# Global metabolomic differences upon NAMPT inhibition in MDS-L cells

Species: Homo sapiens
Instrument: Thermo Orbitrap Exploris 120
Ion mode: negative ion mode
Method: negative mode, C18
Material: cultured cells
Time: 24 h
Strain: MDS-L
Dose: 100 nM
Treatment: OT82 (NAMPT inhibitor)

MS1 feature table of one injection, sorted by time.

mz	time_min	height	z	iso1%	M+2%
87.009	0.39	7.6e4	-	-	-
109.041	0.39	6.9e4	-	-	-
97.041	0.41	1.1e5	-	-	-
121.030	0.41	1.0e5	-	-	-
124.040	0.41	7.5e4	-	-	-
99.009	0.41	4.5e4	-	-	-
116.973	0.42	1.1e5	-	-	-
97.041	0.43	1.1e5	-	-	-
188.972	0.43	8.8e4	-	-	-
109.041	0.44	6.6e4	-	-	-
84.991	0.45	5.6e4	-	-	-
177.968	0.46	1.0e5	-	-	-
69.009	0.47	8.4e4	-	-	-
116.035	0.47	7.6e4	-	-	-
97.041	0.49	1.3e5	-	-	-
177.968	0.49	1.2e5	-	-	-
187.010	0.49	1.3e5	-	-	-
160.977	0.49	7.6e4	-	-	-
86.025	0.52	1.5e5	-	-	-
78.959	0.52	1.3e5	-	-	-
183.996	0.52	5.7e4	-	-	-
325.065	0.52	5.6e4	-	-	-
360.971	0.53	1.7e5	-	-	-
147.030	0.53	7.4e4	-	-	-
280.949	0.53	1.4e5	-	-	-
342.044	0.53	5.1e4	-	-	-
436.957	0.53	3.4e4	-	-	-
426.022	0.54	2.2e5	-	-	-
121.030	0.54	1.2e5	-	-	-
115.040	0.54	9.7e4	-	-	-
196.023	0.54	3.2e4	-	-	-
667.064	0.54	3.0e4	1	58	-
273.966	0.54	3.5e5	-	-	-
175.044	0.54	1.4e5	-	-	-
232.940	0.54	1.3e5	-	-	-
216.854	0.54	1.2e5	-	-	-
633.127	0.54	1.0e5	1	28	-
403.008	0.54	9.9e4	-	-	-
287.982	0.54	4.9e4	-	-	-
316.060	0.54	4.8e4	-	-	-
270.932	0.55	1.4e5	-	-	-
358.948	0.55	9.5e4	-	-	-
333.029	0.55	8.4e4	2	27	-
419.988	0.55	6.9e4	-	-	-
473.082	0.55	5.7e4	-	-	-
101.024	0.55	2.5e5	-	-	-
306.067	0.55	2.1e5	2	23	-
86.025	0.55	1.6e5	-	-	-
164.957	0.55	1.4e5	-	-	-
113.036	0.55	1.0e5	-	-	-
95.025	0.55	6.9e4	-	-	-
500.985	0.55	5.4e4	-	-	-
94.030	0.55	3.6e4	-	-	-
614.144	0.55	3.4e4	-	-	-
361.010	0.55	3.2e4	-	-	-
178.973	0.56	3.8e5	-	-	-
254.959	0.56	2.7e5	-	-	-
401.051	0.56	2.0e5	-	-	-
418.030	0.56	1.9e5	-	-	-
213.908	0.56	1.8e5	-	-	-
212.910	0.56	1.5e5	-	-	-
356.990	0.56	1.1e5	-	-	-
236.948	0.56	1.0e5	-	-	-
87.009	0.56	9.4e4	-	-	-
336.887	0.56	9.1e4	-	-	-
180.900	0.56	9.0e4	-	-	-
274.904	0.56	8.8e4	-	-	-
348.843	0.56	8.1e4	-	-	-
230.530	0.56	7.5e4	-	-	-
566.051	0.56	6.6e4	-	-	-
294.872	0.56	6.4e4	-	-	-
517.965	0.56	6.2e4	-	-	-
214.906	0.56	5.7e4	-	-	-
178.960	0.56	5.1e4	-	-	-
288.946	0.56	5.0e4	-	-	-
282.953	0.56	4.9e4	-	-	-
122.023	0.56	2.9e4	-	-	-
434.864	0.56	9.1e4	-	-	-
124.040	0.56	8.2e4	-	-	-
281.448	0.56	7.1e4	-	-	-
216.919	0.56	6.7e4	-	-	-
556.924	0.56	6.4e4	-	-	-
476.958	0.56	5.2e4	-	-	-
276.937	0.56	5.0e4	-	-	-
353.004	0.56	3.4e4	-	-	-
198.893	0.56	2.1e5	-	-	-
266.958	0.56	2.1e5	-	-	-
159.528	0.56	1.2e5	-	-	-
268.974	0.56	7.9e4	-	-	-
744.760	0.56	6.7e4	-	-	-
146.962	0.56	4.6e4	-	-	-
147.019	0.56	4.4e4	-	-	-
318.512	0.56	4.1e4	-	-	-
386.927	0.56	3.8e4	-	-	-
138.971	0.57	2.1e5	-	-	-
230.991	0.57	1.9e5	-	-	-
137.892	0.57	1.1e5	-	-	-
368.999	0.57	3.8e5	-	-	-
302.533	0.57	2.5e5	-	-	-
168.981	0.57	1.3e5	-	-	-
